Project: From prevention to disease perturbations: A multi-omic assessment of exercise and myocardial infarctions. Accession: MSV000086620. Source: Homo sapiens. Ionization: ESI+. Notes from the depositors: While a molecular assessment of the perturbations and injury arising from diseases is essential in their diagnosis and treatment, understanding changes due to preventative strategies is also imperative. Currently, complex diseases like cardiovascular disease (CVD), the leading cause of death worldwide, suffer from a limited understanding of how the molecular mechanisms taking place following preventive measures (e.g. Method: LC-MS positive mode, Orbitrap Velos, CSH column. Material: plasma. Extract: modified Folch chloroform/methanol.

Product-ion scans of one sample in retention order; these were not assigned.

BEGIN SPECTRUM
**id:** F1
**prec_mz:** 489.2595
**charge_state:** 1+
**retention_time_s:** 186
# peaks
327.356,20 | 369.082,14 | 390.875,13
413.154,14 | 415.170,22 | 429.046,50
445.414,15 | 470.130,26 | 471.245,100
472.181,23
END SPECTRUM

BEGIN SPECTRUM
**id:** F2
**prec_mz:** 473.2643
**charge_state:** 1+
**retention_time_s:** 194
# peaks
385.174,25 | 390.823,25 | 413.024,67
415.293,63 | 429.183,79 | 432.064,26
436.844,39 | 453.810,26 | 455.219,100
456.119,34
END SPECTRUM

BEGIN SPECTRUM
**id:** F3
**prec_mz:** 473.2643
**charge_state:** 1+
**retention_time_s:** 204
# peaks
175.072,16 | 306.930,37 | 353.166,28
375.215,21 | 415.042,100 | 433.144,29
434.877,36 | 437.122,35 | 455.082,46
456.273,20
END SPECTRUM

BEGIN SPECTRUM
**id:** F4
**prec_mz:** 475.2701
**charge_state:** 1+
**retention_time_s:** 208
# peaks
119.068,21 | 351.211,38 | 415.207,100
416.290,77 | 430.981,19 | 439.089,22
443.123,18 | 456.351,18 | 457.340,55
458.277,29
END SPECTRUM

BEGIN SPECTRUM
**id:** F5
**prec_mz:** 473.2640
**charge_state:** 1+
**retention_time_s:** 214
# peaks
119.148,24 | 341.193,23 | 358.417,18
359.130,18 | 391.191,46 | 398.111,21
415.191,99 | 429.239,19 | 436.896,15
455.208,100
END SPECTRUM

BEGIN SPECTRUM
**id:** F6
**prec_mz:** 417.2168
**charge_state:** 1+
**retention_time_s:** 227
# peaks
91.081,4 | 119.089,100 | 120.060,60
126.988,8 | 127.999,4 | 133.022,6
248.170,3 | 278.119,5 | 295.096,9
296.085,16
END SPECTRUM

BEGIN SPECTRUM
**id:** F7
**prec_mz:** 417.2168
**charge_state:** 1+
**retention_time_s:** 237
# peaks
91.123,4 | 119.058,100 | 120.038,56
127.096,8 | 133.015,5 | 134.091,3
277.203,3 | 278.170,6 | 295.060,12
296.073,17
END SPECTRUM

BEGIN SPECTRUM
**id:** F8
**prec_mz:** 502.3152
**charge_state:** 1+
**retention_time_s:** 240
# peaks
135.071,3 | 280.305,4 | 281.154,4
295.175,5 | 397.281,5 | 415.182,100
415.869,4 | 483.839,10 | 485.166,23
493.943,4
END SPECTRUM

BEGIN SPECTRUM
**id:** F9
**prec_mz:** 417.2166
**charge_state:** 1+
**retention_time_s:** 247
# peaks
91.074,4 | 119.065,100 | 120.073,62
126.991,7 | 133.023,5 | 134.054,3
277.111,4 | 278.081,6 | 295.125,11
296.113,18
END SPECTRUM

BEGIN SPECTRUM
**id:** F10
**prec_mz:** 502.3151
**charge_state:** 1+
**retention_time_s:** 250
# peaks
119.144,4 | 264.316,9 | 280.338,11
295.223,5 | 415.168,100 | 467.361,4
483.527,6 | 484.268,16 | 485.427,28
493.516,5
END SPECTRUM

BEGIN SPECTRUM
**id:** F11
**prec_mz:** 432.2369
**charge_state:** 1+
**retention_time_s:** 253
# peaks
320.941,3 | 378.435,2 | 396.350,27
414.294,22 | 415.247,100
END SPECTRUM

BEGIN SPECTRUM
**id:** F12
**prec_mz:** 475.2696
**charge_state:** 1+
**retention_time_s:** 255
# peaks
303.213,40 | 341.161,18 | 359.136,16
415.055,100 | 416.175,78 | 417.024,28
430.811,14 | 439.356,23 | 456.464,35
457.342,70
END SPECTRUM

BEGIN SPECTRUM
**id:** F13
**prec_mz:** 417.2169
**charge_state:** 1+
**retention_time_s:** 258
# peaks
119.019,100 | 120.041,65 | 121.095,10
126.995,7 | 279.068,4 | 295.143,5
296.108,17 | 297.060,10 | 398.352,4
399.210,7
END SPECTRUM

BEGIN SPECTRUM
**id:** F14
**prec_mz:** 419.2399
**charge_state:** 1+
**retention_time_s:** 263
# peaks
119.110,20 | 120.146,21 | 275.221,22
347.333,9 | 359.053,21 | 360.004,14
360.954,23 | 383.402,29 | 401.406,100
402.244,22
END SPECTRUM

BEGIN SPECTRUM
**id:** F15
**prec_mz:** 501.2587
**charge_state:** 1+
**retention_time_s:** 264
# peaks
419.396,17 | 441.092,54 | 442.432,29
453.384,16 | 464.458,19 | 465.502,37
469.261,16 | 482.397,21 | 483.392,100
484.262,63
END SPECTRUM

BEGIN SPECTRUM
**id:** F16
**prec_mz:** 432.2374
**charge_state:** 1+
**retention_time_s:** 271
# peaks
318.836,2 | 320.943,5 | 372.152,3
373.941,2 | 378.328,9 | 387.256,4
396.268,100 | 397.111,3 | 414.310,86
415.215,54
END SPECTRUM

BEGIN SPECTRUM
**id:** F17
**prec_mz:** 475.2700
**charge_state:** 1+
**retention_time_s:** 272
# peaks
376.903,14 | 415.068,64 | 416.061,37
417.060,27 | 429.247,23 | 430.173,13
439.410,21 | 456.361,26 | 457.363,100
458.325,13
END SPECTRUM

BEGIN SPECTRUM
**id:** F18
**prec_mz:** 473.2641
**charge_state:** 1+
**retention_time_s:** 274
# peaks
329.172,15 | 330.229,12 | 385.342,10
390.753,10 | 412.791,10 | 415.305,32
437.372,27 | 438.182,11 | 455.284,100
456.239,13
END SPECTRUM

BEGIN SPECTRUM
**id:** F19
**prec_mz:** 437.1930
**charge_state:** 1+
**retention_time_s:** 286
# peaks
210.225,51 | 228.217,25 | 303.069,100
324.977,14 | 377.237,19 | 393.337,11
401.372,15 | 418.399,17 | 419.353,99
420.403,15
END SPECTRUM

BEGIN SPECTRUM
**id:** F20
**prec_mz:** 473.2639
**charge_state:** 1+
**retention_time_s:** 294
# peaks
329.265,14 | 341.273,9 | 377.235,10
413.090,19 | 415.335,11 | 427.421,9
429.001,9 | 437.306,46 | 454.398,12
455.324,100
END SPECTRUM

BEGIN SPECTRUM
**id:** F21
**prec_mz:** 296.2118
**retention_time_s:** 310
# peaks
181.159,8 | 205.112,21 | 210.245,8
221.102,8 | 222.121,26 | 223.123,52
243.210,23 | 247.027,8 | 261.220,18
279.232,100
END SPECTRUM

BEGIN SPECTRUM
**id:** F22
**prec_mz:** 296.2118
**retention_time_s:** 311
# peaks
221.143,5 | 222.127,26 | 223.088,59
278.320,16 | 279.142,100
END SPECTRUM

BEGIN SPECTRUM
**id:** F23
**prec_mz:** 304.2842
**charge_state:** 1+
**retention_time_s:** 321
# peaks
74.096,10 | 118.076,4 | 122.068,100
256.258,14 | 286.301,22 | 287.220,19
304.283,20
END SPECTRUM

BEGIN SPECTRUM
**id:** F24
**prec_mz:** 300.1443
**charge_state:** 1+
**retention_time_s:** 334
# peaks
102.119,7 | 132.136,35 | 197.098,13
214.827,8 | 239.888,32 | 254.147,15
259.013,13 | 272.183,13 | 282.337,100
283.288,57
END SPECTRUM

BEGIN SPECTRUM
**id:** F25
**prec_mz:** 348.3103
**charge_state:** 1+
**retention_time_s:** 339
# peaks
122.137,26 | 166.106,37 | 256.232,100
260.243,10 | 268.338,9 | 300.291,66
304.136,9 | 312.163,7 | 330.227,61
331.207,17
END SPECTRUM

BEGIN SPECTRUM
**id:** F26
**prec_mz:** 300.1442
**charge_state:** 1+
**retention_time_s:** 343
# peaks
132.011,17 | 187.116,13 | 198.161,10
199.099,35 | 200.190,12 | 239.179,16
240.140,56 | 281.239,26 | 282.237,100
283.270,50
END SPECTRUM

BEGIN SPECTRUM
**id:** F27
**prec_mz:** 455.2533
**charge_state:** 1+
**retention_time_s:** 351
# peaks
146.981,30 | 186.057,53 | 229.838,31
298.314,28 | 395.138,26 | 437.340,100
END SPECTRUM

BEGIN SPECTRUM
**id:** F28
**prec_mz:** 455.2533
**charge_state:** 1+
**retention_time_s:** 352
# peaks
325.096,7 | 341.303,7 | 395.138,56
396.031,6 | 397.103,18 | 419.265,33
427.344,6 | 437.289,100 | 438.332,15
446.807,7
END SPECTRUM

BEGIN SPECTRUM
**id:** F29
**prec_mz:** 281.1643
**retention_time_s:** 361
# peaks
135.066,7 | 151.031,7 | 155.185,9
205.065,12 | 206.098,16 | 207.035,36
235.286,17 | 245.218,24 | 263.214,100
264.216,8
END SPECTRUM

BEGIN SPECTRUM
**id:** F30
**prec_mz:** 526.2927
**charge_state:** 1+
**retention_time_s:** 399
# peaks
125.054,2 | 181.081,7 | 269.226,2
311.242,2 | 385.269,21 | 467.252,6
508.272,58 | 526.300,100
END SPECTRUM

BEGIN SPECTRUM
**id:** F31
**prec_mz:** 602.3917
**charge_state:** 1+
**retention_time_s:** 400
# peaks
542.385,11 | 543.211,8 | 544.353,100
545.145,2 | 583.516,2 | 584.492,8
585.448,20
END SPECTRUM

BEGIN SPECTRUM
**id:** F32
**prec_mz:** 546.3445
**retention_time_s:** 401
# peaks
104.107,40 | 105.110,9 | 184.073,100
185.077,24 | 186.077,6 | 527.333,21
528.335,5 | 546.345,11
END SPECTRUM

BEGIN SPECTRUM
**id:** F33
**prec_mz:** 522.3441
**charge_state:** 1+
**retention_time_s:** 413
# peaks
104.107,40 | 105.110,14 | 184.073,100
185.077,36 | 186.078,24 | 457.404,4
461.204,12 | 485.398,3 | 504.334,9
522.345,20
END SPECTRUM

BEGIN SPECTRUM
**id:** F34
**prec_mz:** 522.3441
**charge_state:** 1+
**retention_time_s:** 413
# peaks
184.079,33 | 185.081,11 | 186.065,4
457.405,4 | 461.229,7 | 467.422,3
485.451,6 | 486.426,4 | 503.410,100
504.362,72
END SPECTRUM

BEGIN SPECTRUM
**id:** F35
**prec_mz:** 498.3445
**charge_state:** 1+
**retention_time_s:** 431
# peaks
184.036,80 | 185.045,30 | 186.004,11
479.309,100 | 480.320,46
END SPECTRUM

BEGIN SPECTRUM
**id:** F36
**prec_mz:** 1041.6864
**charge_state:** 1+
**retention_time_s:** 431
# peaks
104.107,17 | 125.000,3 | 184.073,100
496.340,5 | 528.345,5 | 546.356,23
547.358,3
END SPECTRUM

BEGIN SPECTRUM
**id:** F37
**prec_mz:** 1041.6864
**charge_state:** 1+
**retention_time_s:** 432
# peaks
478.328,9 | 496.339,65 | 510.358,4
518.340,3 | 528.334,16 | 546.356,100
560.341,8 | 599.450,27 | 729.441,7
982.711,2
END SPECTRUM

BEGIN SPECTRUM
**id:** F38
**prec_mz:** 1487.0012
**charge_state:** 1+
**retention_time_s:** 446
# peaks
104.107,31 | 184.073,53 | 478.329,14
496.339,100
END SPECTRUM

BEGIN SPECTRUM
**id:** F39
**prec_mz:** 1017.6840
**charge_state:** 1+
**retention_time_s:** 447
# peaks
104.107,17 | 125.000,3 | 184.073,100
185.077,2 | 478.330,5 | 496.340,28
497.343,4 | 522.356,7
END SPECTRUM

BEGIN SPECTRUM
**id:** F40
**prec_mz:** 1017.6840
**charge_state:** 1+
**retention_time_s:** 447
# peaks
478.303,17 | 496.297,92 | 504.325,11
510.339,7 | 519.306,3 | 520.361,5
522.276,100 | 536.333,6 | 625.450,37
679.391,7
END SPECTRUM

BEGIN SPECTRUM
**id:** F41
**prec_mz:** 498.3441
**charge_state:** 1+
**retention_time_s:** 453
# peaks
104.107,38 | 105.110,10 | 184.073,100
185.077,32 | 186.078,14 | 314.277,2
479.332,7 | 480.334,4 | 498.344,6
END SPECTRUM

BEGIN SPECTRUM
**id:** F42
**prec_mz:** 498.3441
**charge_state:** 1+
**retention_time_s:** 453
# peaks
104.098,6 | 105.109,2 | 184.064,24
185.061,8 | 479.320,100 | 480.287,24
END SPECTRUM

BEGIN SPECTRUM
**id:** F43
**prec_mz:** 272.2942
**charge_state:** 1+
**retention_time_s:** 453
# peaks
61.978,14 | 71.097,4 | 107.037,1
185.080,1 | 244.279,14 | 254.312,11
255.180,1 | 272.291,100
END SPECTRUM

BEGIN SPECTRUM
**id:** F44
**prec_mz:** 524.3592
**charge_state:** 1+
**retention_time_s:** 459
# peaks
184.096,25 | 185.068,7 | 505.379,100
506.285,15
END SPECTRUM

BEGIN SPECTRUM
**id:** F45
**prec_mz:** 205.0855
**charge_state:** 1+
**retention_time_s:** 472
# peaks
106.905,82 | 110.098,77 | 139.830,87
145.005,87 | 187.072,100 | 188.103,93
END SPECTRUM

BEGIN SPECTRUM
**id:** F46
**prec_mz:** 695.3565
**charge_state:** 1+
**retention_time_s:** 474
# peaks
184.060,100 | 185.073,8 | 307.306,23
605.422,9 | 635.362,14 | 637.521,15
639.406,36 | 676.503,15 | 677.487,49
678.449,45
END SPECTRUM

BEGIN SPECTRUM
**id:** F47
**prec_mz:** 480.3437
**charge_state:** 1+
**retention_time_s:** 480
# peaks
104.102,32 | 124.968,4 | 181.020,17
184.065,7 | 240.056,29 | 339.284,21
419.306,3 | 421.348,3 | 462.272,67
480.339,100
END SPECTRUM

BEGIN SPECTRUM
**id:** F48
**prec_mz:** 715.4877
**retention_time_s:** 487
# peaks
533.418,43 | 612.318,48 | 617.399,27
639.281,42 | 655.447,100 | 656.367,46
657.396,97 | 658.365,53 | 697.531,93
698.593,38
END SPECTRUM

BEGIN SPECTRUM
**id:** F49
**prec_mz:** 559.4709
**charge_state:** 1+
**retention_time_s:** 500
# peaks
417.363,13 | 425.248,8 | 447.349,11
461.325,9 | 463.357,11 | 505.470,8
523.415,50 | 540.385,9 | 541.453,100
559.466,67
END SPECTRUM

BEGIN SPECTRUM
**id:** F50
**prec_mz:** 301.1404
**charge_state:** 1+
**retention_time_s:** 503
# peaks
90.055,3 | 272.295,100 | 273.298,5
282.279,38 | 283.282,2 | 301.142,86
END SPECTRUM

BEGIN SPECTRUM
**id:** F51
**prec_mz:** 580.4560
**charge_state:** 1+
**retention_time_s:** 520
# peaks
265.141,7 | 304.310,2 | 321.208,100
321.842,3 | 543.514,2 | 561.538,11
562.549,6 | 571.218,18 | 572.002,3
END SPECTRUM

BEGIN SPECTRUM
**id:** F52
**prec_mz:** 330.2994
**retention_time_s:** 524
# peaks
87.050,20 | 145.141,5 | 186.050,8
268.250,8 | 270.315,100 | 272.290,3
284.286,11 | 311.259,4 | 312.307,47
313.293,7
END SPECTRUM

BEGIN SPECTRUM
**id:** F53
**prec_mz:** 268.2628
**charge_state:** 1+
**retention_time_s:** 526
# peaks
111.085,4 | 123.162,4 | 128.158,3
137.164,4 | 163.205,3 | 170.048,3
198.238,3 | 212.210,5 | 233.219,55
251.243,100
END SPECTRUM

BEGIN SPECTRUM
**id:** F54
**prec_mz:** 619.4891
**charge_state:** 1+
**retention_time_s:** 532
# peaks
337.301,4 | 339.268,100 | 601.541,3
END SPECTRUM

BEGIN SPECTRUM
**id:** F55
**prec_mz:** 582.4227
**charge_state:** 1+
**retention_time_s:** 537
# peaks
104.107,59 | 184.073,80 | 283.263,6
298.016,5 | 321.208,9 | 322.208,12
506.356,14 | 524.370,100 | 526.259,6
538.835,4
END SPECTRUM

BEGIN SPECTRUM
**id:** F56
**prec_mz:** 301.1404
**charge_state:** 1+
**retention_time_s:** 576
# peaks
245.078,1 | 301.142,100
END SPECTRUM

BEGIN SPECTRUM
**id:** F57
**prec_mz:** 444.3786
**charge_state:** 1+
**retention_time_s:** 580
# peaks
185.217,100 | 304.291,12 | 305.328,15
324.376,52 | 360.263,14 | 384.272,39
399.402,11 | 425.660,42 | 426.335,65
427.312,49
END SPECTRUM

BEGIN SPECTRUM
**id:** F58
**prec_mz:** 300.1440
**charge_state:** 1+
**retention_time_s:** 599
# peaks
158.134,9 | 167.990,13 | 215.237,8
240.030,26 | 266.285,14 | 267.266,11
281.200,17 | 282.348,66 | 283.335,35
300.148,100
END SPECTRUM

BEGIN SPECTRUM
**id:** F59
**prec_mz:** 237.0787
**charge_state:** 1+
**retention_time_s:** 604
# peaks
104.084,85 | 135.163,9 | 149.194,9
159.158,9 | 177.176,17 | 180.147,5
191.157,12 | 196.065,10 | 218.249,9
219.195,100
END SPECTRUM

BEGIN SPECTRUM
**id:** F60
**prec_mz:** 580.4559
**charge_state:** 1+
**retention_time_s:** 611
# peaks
237.135,25 | 265.131,98 | 321.166,19
391.388,24 | 392.390,9 | 524.417,18
544.495,11 | 561.490,84 | 562.486,100
580.449,25
END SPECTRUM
